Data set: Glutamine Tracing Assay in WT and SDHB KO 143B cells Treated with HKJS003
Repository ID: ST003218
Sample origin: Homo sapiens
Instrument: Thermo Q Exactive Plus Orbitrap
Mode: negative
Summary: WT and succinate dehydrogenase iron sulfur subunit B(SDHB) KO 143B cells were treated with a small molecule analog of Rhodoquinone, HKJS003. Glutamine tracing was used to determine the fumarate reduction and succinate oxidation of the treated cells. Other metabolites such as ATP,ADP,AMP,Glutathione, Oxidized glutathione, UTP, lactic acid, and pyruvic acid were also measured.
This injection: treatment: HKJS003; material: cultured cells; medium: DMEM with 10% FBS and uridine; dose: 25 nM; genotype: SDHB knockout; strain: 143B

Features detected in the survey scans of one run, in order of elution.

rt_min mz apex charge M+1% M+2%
5.42 251.105 1.4e5 - - -
5.42 215.093 1.4e5 - - -
5.42 177.041 1.4e5 - - -
5.42 98.035 1.4e5 - - -
5.42 227.105 1.4e5 - - -
5.42 162.030 1.4e5 - - -
5.42 229.084 1.4e5 - - -
5.42 115.029 1.3e5 - - -
5.42 242.105 1.3e5 - - -
5.42 223.074 1.3e5 - - -
5.42 212.057 1.3e5 - - -
5.42 240.089 1.2e5 - - -
5.42 230.068 1.1e5 - - -
5.42 176.082 1.1e5 - - -
5.42 117.045 1.1e5 - - -
5.42 188.093 1.1e5 - - -
5.42 266.116 1.1e5 - - -
5.42 165.041 1.1e5 - - -
5.42 100.998 1.1e5 - - -
5.42 144.019 1.0e5 - - -
5.42 217.073 1.0e5 - - -
5.42 232.084 1.0e5 - - -
5.42 253.085 9.9e4 - - -
5.42 222.078 9.7e4 - - -
5.42 226.109 9.6e4 - - -
5.42 108.044 9.5e4 - - -
5.42 141.030 9.2e4 - - -
5.42 264.101 9.1e4 - - -
5.42 267.100 9.0e4 - - -
5.42 269.116 9.0e4 - - -
5.42 79.029 8.9e4 - - -
5.42 123.030 8.9e4 - - -
5.42 244.084 8.9e4 - - -
5.42 257.115 8.8e4 - - -
5.42 239.069 8.7e4 - - -
5.42 137.071 8.7e4 - - -
5.42 189.041 8.6e4 - - -
5.42 238.085 8.5e4 - - -
5.42 187.097 8.0e4 - - -
5.42 137.046 7.9e4 - - -
5.42 94.040 7.7e4 - - -
5.42 180.077 7.6e4 - - -
5.42 282.111 7.4e4 - - -
5.42 244.120 7.4e4 - - -
5.42 231.100 7.1e4 - - -
5.42 253.121 7.0e4 - - -
5.42 227.068 6.8e4 - - -
5.42 241.121 6.7e4 - - -
5.42 168.041 6.6e4 - - -
5.42 188.082 6.5e4 - - -
5.42 240.100 6.4e4 - - -
5.42 271.095 6.4e4 - - -
5.42 268.096 6.3e4 - - -
5.42 249.090 6.3e4 - - -
5.42 235.074 6.0e4 - - -
5.42 245.079 5.9e4 - - -
5.42 258.100 5.6e4 - - -
5.42 209.949 5.6e4 - - -
5.42 257.079 5.5e4 - - -
5.42 242.068 5.5e4 - - -
5.42 231.088 5.3e4 - - -
5.42 283.095 5.2e4 - - -
5.42 271.132 5.1e4 - - -
5.42 256.095 5.0e4 - - -
5.42 199.098 5.0e4 - - -
5.42 238.073 5.0e4 - - -
5.42 281.116 5.0e4 - - -
5.42 296.126 4.9e4 - - -
5.42 259.095 4.7e4 - - -
5.42 233.104 4.7e4 - - -
5.43 246.100 8.8e4 - - -
5.43 252.100 8.2e4 - - -
5.43 278.116 5.5e4 - - -
5.45 146.035 3.7e5 - - -
5.45 119.024 3.5e5 - - -
5.45 117.020 2.5e5 - - -
5.45 200.094 2.4e5 - - -
5.45 130.091 1.9e5 - - -
5.45 165.077 1.9e5 - - -
5.45 135.055 1.9e5 - - -
5.45 159.030 1.8e5 - - -
5.45 182.047 1.8e5 - - -
5.45 169.051 1.6e5 - - -
5.45 130.092 1.6e5 - - -
5.45 191.093 1.5e5 - - -
5.45 151.050 1.5e5 - - -
5.45 199.073 1.3e5 - - -
5.45 239.105 1.3e5 1 5 -
5.45 201.089 1.1e5 - - -
5.45 97.003 8.1e4 - - -
5.45 113.060 6.9e4 - - -
5.45 155.045 6.6e4 - - -
5.45 396.146 6.0e4 - - -
5.45 229.072 5.5e4 - - -
5.45 214.109 5.5e4 - - -
5.45 270.111 4.7e4 - - -
5.47 304.053 8.9e4 - - -
5.47 141.091 7.6e4 - - -
5.47 130.093 5.2e4 - - -
5.47 159.102 4.9e4 - - -
5.52 99.044 5.1e4 - - -
5.52 150.001 4.7e4 - - -
5.54 223.097 7.6e4 - - -
5.54 268.058 7.6e4 - - -
5.54 135.011 6.7e4 - - -
5.57 246.076 2.0e5 - - -
5.57 72.008 5.8e4 - - -
5.57 173.957 5.7e4 - - -
5.57 82.960 5.2e4 - - -
5.57 97.028 5.1e4 - - -
5.57 173.118 4.7e4 - - -
5.57 83.013 4.7e4 - - -
5.57 179.100 4.7e4 - - -
5.59 112.050 2.9e5 - - -
5.59 217.083 2.3e5 - - -
5.59 194.905 2.3e5 - - -
5.59 309.072 9.8e4 - - -
5.59 287.090 9.3e4 - - -
5.59 206.083 6.7e4 - - -
5.59 217.073 6.6e4 - - -
5.59 266.090 6.5e4 - - -
5.59 164.065 5.5e4 - - -
5.59 261.995 5.3e4 - - -
5.59 235.073 4.9e4 - - -
5.62 223.090 2.4e5 - - -
5.62 134.042 1.4e5 - - -
5.62 213.012 1.2e5 - - -
5.62 203.093 1.1e5 - - -
5.62 381.132 8.2e4 - - -
5.62 180.989 5.4e4 - - -
5.62 285.074 1.8e5 1 7 -
5.64 129.031 2.6e5 - - -
5.64 150.016 1.7e5 - - -
5.64 131.044 1.6e5 - - -
5.64 196.023 1.5e5 - - -
5.64 117.020 1.3e5 - - -
5.64 107.036 1.0e5 - - -
5.64 97.003 8.1e4 - - -
5.64 199.062 7.7e4 - - -
5.64 170.046 7.4e4 - - -
5.64 218.068 7.2e4 - - -
5.64 100.998 6.6e4 - - -
5.64 117.045 6.6e4 - - -
5.64 137.071 5.4e4 - - -
5.66 219.026 2.8e5 - - -
5.66 138.066 2.7e5 - - -
5.66 176.056 2.2e5 - - -
5.66 291.088 1.9e5 - - -
5.66 132.041 1.8e5 - - -
5.66 287.126 1.2e5 - - -
5.66 169.051 1.1e5 - - -
5.66 155.036 9.5e4 - - -
5.66 143.035 8.9e4 - - -
5.66 132.048 6.4e4 - - -
5.66 147.055 6.0e4 - - -
5.66 199.098 5.9e4 - - -
5.66 187.097 5.5e4 - - -
5.66 279.060 5.1e4 - - -
5.66 187.081 4.7e4 - - -
5.69 126.904 1.4e5 - - -
5.69 302.001 1.1e5 - - -
5.71 139.050 2.2e5 - - -
5.71 188.093 7.4e4 - - -
5.71 84.027 5.9e4 - - -
5.71 149.035 5.0e4 - - -
5.74 129.031 2.4e5 - - -
5.74 308.015 2.3e5 - - -
5.74 267.074 9.7e4 1 9 15
5.74 135.011 8.4e4 - - -
5.74 301.121 7.5e4 - - -
5.74 78.958 5.4e4 - - -
5.74 299.069 7.5e4 - - -
5.76 130.081 2.1e5 - - -
5.76 305.082 1.8e5 - - -
5.76 128.071 1.1e5 - - -
5.76 199.133 7.6e4 - - -
5.76 145.086 5.5e4 - - -
5.76 99.044 5.1e4 - - -
5.76 85.998 5.0e4 - - -
5.78 100.039 2.0e5 - - -
5.78 130.092 1.4e5 - - -
5.78 117.020 1.0e5 - - -
5.78 174.040 7.5e4 - - -
5.78 172.142 7.3e4 - - -
5.78 141.030 6.1e4 - - -
5.78 101.018 5.5e4 - - -
5.79 360.121 6.6e4 1 15 -
5.81 188.036 1.8e5 - - -
5.81 130.094 1.1e5 - - -
5.81 156.066 4.9e4 - - -
5.83 150.039 2.7e5 - - -
5.83 233.021 2.1e5 - - -
5.83 149.040 1.3e5 - - -
5.83 208.934 6.2e4 - - -
5.83 130.094 5.7e4 - - -
5.83 310.097 5.1e4 - - -
5.85 319.077 2.7e5 - - -
5.85 116.049 1.1e5 - - -
5.85 110.975 8.5e4 - - -
5.85 283.069 5.7e4 - - -
5.85 414.171 5.7e4 - - -
5.85 152.071 5.2e4 - - -
5.85 323.008 4.7e4 - - -
5.88 187.072 1.9e5 - - -
5.88 150.043 1.4e5 - - -
5.88 374.116 1.3e5 - - -
5.88 144.029 6.7e4 - - -
5.88 288.060 6.5e4 - - -
5.88 193.079 6.4e4 - - -
5.88 169.123 5.6e4 - - -
5.88 377.048 5.2e4 - - -
5.88 396.098 5.1e4 - - -
5.88 451.137 4.8e4 1 21 -
5.90 192.033 2.1e5 - - -
5.90 265.057 1.4e5 1 8 -
5.90 429.155 1.1e5 1 28 -
5.90 173.056 7.1e4 - - -
5.90 241.038 5.0e4 - - -
5.90 196.090 4.8e4 - - -
5.93 176.002 1.9e5 - - -
5.93 126.030 9.2e4 - - -
5.93 135.038 5.2e4 - - -
5.93 144.019 4.9e4 - - -
5.95 117.020 1.6e5 - - -
5.95 126.019 8.7e4 - - -
5.95 132.032 7.7e4 - - -
5.95 104.024 7.7e4 - - -
5.95 201.089 7.4e4 - - -
5.95 218.068 7.3e4 - - -
5.95 97.003 7.2e4 - - -
5.95 185.046 6.8e4 - - -
5.95 106.036 6.6e4 - - -
5.95 219.088 6.1e4 - - -
5.95 118.004 5.9e4 - - -
5.95 79.029 5.7e4 - - -
5.95 96.044 5.5e4 - - -
5.95 94.040 5.5e4 - - -
5.95 164.065 5.3e4 - - -
5.95 108.032 4.9e4 - - -
5.96 331.029 5.5e4 - - -
5.98 203.067 1.4e5 - - -
5.98 84.044 8.1e4 - - -
5.98 317.079 6.4e4 1 10 -
5.98 144.045 6.1e4 - - -
5.98 190.062 5.6e4 - - -
5.98 119.043 5.0e4 - - -
5.98 159.102 4.9e4 - - -
6.00 231.023 3.0e5 1 14 -
6.00 104.034 1.1e5 - - -
6.00 199.098 5.0e4 - - -
6.00 87.039 4.8e4 - - -
6.00 106.048 4.6e4 - - -
6.00 320.011 6.0e4 - - -
6.02 147.042 2.5e5 - - -
6.02 124.990 1.5e5 - - -
6.02 208.020 6.8e4 - - -
6.02 72.008 6.7e4 - - -
6.02 315.081 6.4e4 - - -
6.02 138.038 4.9e4 - - -
6.05 74.023 3.7e5 - - -
6.05 189.040 3.1e5 - - -
6.05 93.045 2.1e5 - - -
6.05 168.027 1.4e5 - - -
6.05 158.060 5.9e4 - - -
6.07 167.034 1.9e5 - - -
6.07 251.105 9.6e4 - - -
6.07 172.991 7.9e4 - - -
6.07 178.902 6.5e4 - - -
6.07 119.034 5.3e4 - - -
6.07 168.077 5.0e4 - - -
6.10 94.992 5.5e4 - - -
6.12 155.107 7.0e4 - - -
6.12 278.125 5.4e4 - - -
6.12 100.998 5.2e4 - - -
6.14 242.078 1.9e5 - - -
6.14 117.020 1.3e5 - - -
6.14 204.913 8.1e4 - - -
6.17 207.088 5.7e4 - - -
6.17 111.044 5.1e4 - - -
6.17 168.041 4.7e4 - - -
6.19 188.093 9.3e4 - - -
6.19 155.045 6.4e4 - - -
6.19 190.062 5.6e4 - - -
6.19 149.082 4.8e4 - - -
6.19 234.932 4.7e4 - - -
6.22 142.040 1.1e5 - - -
6.22 148.062 1.0e5 - - -
6.22 182.047 9.7e4 - - -
6.22 121.059 4.9e4 - - -
6.22 181.051 4.8e4 - - -
6.22 215.068 4.7e4 - - -
6.22 197.058 4.7e4 - - -
6.22 281.116 6.3e4 - - -
6.24 244.906 7.3e4 - - -
6.24 149.054 7.0e4 - - -
6.24 178.933 6.5e4 - - -
6.24 74.992 6.4e4 - - -
6.24 160.070 6.2e4 - - -
6.24 100.998 6.0e4 - - -
6.24 213.149 5.4e4 - - -
6.24 192.077 5.0e4 - - -
6.24 137.071 4.9e4 - - -
6.24 178.073 4.9e4 - - -
6.27 180.033 2.2e5 - - -
6.27 107.037 1.6e5 - - -
6.27 153.030 1.3e5 - - -
6.27 194.939 1.1e5 - - -
6.27 84.027 8.8e4 - - -
6.27 141.030 7.9e4 - - -
6.27 137.046 7.3e4 - - -
6.27 72.992 7.1e4 - - -
6.27 124.039 6.1e4 - - -
6.27 174.041 5.3e4 - - -
6.27 97.028 5.2e4 - - -
6.27 106.043 5.2e4 - - -
6.27 182.056 5.1e4 - - -
6.27 155.070 4.9e4 - - -
6.29 188.939 8.9e4 - - -
6.29 180.957 5.9e4 - - -
6.29 144.019 5.4e4 - - -
6.29 169.086 5.1e4 - - -
6.34 162.959 3.0e5 - - -
6.34 228.932 1.8e5 - - -
6.34 199.098 5.0e4 - - -
6.34 99.008 4.7e4 - - -
6.36 86.023 3.3e5 - - -
6.36 252.101 8.5e4 - - -
6.36 97.003 7.1e4 - - -
6.36 123.030 6.6e4 - - -
6.36 95.060 6.2e4 - - -
6.36 173.118 5.6e4 - - -
6.36 151.070 4.7e4 - - -
6.36 215.057 4.7e4 - - -
6.36 312.011 4.6e4 - - -
6.39 111.055 2.2e5 - - -
6.39 117.020 2.2e5 - - -
6.39 228.089 1.8e5 - - -
6.39 146.081 1.6e5 - - -
6.39 135.067 1.5e5 - - -
6.39 155.035 1.5e5 - - -
6.39 169.051 1.4e5 - - -
6.39 122.966 1.3e5 - - -
6.39 143.036 1.2e5 - - -
6.39 177.041 1.1e5 - - -
6.39 115.050 1.0e5 - - -
6.39 170.046 1.0e5 - - -
6.39 226.073 1.0e5 - - -
6.39 218.068 9.6e4 - - -
6.39 185.046 9.4e4 - - -
6.39 137.046 8.7e4 - - -
6.39 92.032 7.5e4 - - -
6.39 109.003 6.9e4 - - -
6.39 187.081 6.6e4 - - -
6.39 217.073 6.6e4 - - -
6.39 122.071 6.4e4 - - -
6.39 119.043 6.4e4 - - -
6.39 135.038 6.3e4 - - -
6.39 150.017 6.0e4 - - -
6.39 189.089 5.7e4 - - -
6.39 139.014 5.0e4 - - -
6.39 268.925 4.7e4 - - -
6.39 242.068 4.7e4 - - -
6.41 100.003 1.0e5 - - -
6.41 233.078 5.5e4 - - -
6.46 156.063 7.5e4 - - -
6.46 297.071 5.0e4 - - -
6.46 283.079 1.0e5 - - -
6.48 156.056 1.9e5 - - -
6.48 152.995 1.6e5 - - -
6.48 89.013 1.3e5 - - -
6.48 176.082 1.1e5 - - -
6.48 213.078 1.1e5 - - -
6.48 172.051 7.9e4 - - -
6.48 160.070 7.9e4 - - -
6.48 147.055 7.5e4 - - -
6.48 187.073 6.9e4 - - -
6.48 106.036 6.4e4 - - -
6.48 121.059 6.3e4 - - -
6.48 256.130 4.8e4 - - -
6.51 164.046 2.6e5 - - -
6.51 96.055 2.3e5 - - -
6.51 100.984 2.1e5 - - -
6.51 203.093 1.9e5 - - -
6.51 158.054 1.2e5 - - -
6.51 116.066 1.1e5 - - -
6.51 108.032 9.6e4 - - -
6.51 115.029 9.1e4 - - -
6.51 203.057 9.0e4 - - -
6.51 116.074 8.9e4 - - -
6.51 117.045 8.1e4 - - -
6.51 118.004 7.9e4 - - -
6.51 197.083 7.9e4 - - -
6.51 267.100 7.8e4 - - -
6.51 215.093 7.3e4 - - -
6.51 134.972 7.2e4 - - -
6.51 222.078 7.0e4 - - -
6.51 106.048 6.9e4 - - -
6.51 282.111 6.7e4 - - -
6.51 244.084 6.7e4 - - -
6.51 164.065 6.4e4 - - -
